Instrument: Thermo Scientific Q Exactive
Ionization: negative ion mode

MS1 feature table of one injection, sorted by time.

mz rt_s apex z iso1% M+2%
141.071 791 6.3e4 - - -
135.045 791 1.1e5 - - -
122.025 793 7.2e4 - - -
278.949 793 6.6e4 - - -
254.913 793 4.3e5 - - -
96.939 793 1.9e5 - - -
334.880 793 1.0e5 - - -
314.880 793 6.2e4 - - -
304.188 793 6.2e4 - - -
532.841 793 6.0e4 - - -
454.838 794 6.5e4 - - -
118.993 794 2.2e5 - - -
122.025 796 7.8e4 - - -
118.993 797 2.6e5 - - -
96.960 799 3.2e5 - - -
122.025 801 6.6e4 - - -
118.994 803 2.6e5 - - -
148.906 803 1.1e5 - - -
119.077 804 2.7e5 1 5 -
96.960 806 3.3e5 - - -
122.025 807 7.4e4 - - -
126.905 808 2.8e5 - - -
135.045 808 1.2e5 - - -
122.025 811 7.7e4 - - -
252.924 813 9.4e4 - - -
98.974 815 1.1e5 - - -
237.942 817 5.5e4 - - -
126.905 818 2.8e5 - - -
118.993 818 2.0e5 - - -
98.974 822 9.6e4 - - -
294.993 823 5.3e4 - - -
135.045 825 1.0e5 - - -
148.906 826 1.1e5 - - -
126.905 827 2.9e5 - - -
98.974 827 9.5e4 - - -
118.993 831 2.8e5 - - -
105.955 832 2.1e5 - - -
148.906 832 1.2e5 - - -
122.025 835 7.6e4 - - -
126.905 835 2.9e5 - - -
98.974 839 8.3e4 - - -
122.025 839 8.1e4 - - -
118.993 842 2.2e5 - - -
272.883 845 1.0e5 - - -
294.906 845 4.9e4 - - -
148.906 847 9.9e4 - - -
118.993 848 2.7e5 - - -
135.045 848 1.2e5 - - -
192.911 848 5.9e4 - - -
119.077 851 2.7e5 - - -
148.906 851 1.0e5 - - -
119.076 852 2.5e5 - - -
97.001 854 5.7e4 - - -
140.964 856 5.8e4 - - -
105.955 857 2.2e5 - - -
96.939 857 7.0e4 - - -
148.906 857 1.0e5 - - -
141.070 857 6.5e4 - - -
126.905 859 2.9e5 - - -
105.955 860 2.0e5 - - -
148.906 860 1.1e5 - - -
140.963 863 6.5e4 - - -
276.895 866 7.0e4 - - -
105.955 867 2.1e5 - - -
97.001 867 7.0e4 - - -
118.993 869 2.7e5 - - -
98.974 870 7.2e4 - - -
148.906 871 1.1e5 - - -
118.994 873 2.7e5 - - -
105.955 874 2.3e5 - - -
141.071 874 6.4e4 - - -
118.993 875 2.5e5 - - -
105.955 876 2.0e5 - - -
96.977 878 7.1e4 - - -
181.947 878 3.1e5 - - -
148.906 878 1.1e5 - - -
119.077 880 2.6e5 - - -
236.953 881 1.4e5 - - -
96.939 881 7.1e4 - - -
124.984 882 9.5e4 - - -
301.906 883 6.9e4 - - -
195.906 884 1.3e5 1 14 -
119.077 885 2.1e5 - - -
105.955 885 2.1e5 - - -
148.906 886 1.2e5 - - -
96.939 887 5.9e4 - - -
157.976 889 1.1e5 - - -
200.023 889 8.3e4 - - -
200.943 889 5.1e4 - - -
140.964 894 5.7e4 - - -
119.077 895 2.4e5 - - -
148.906 895 1.1e5 - - -
119.076 896 1.8e5 - - -
118.993 896 2.7e5 - - -
76.970 897 7.1e4 - - -
140.963 897 6.4e4 - - -
95.980 899 1.2e5 - - -
148.906 899 1.0e5 - - -
105.955 900 2.0e5 - - -
196.994 900 4.7e4 - - -
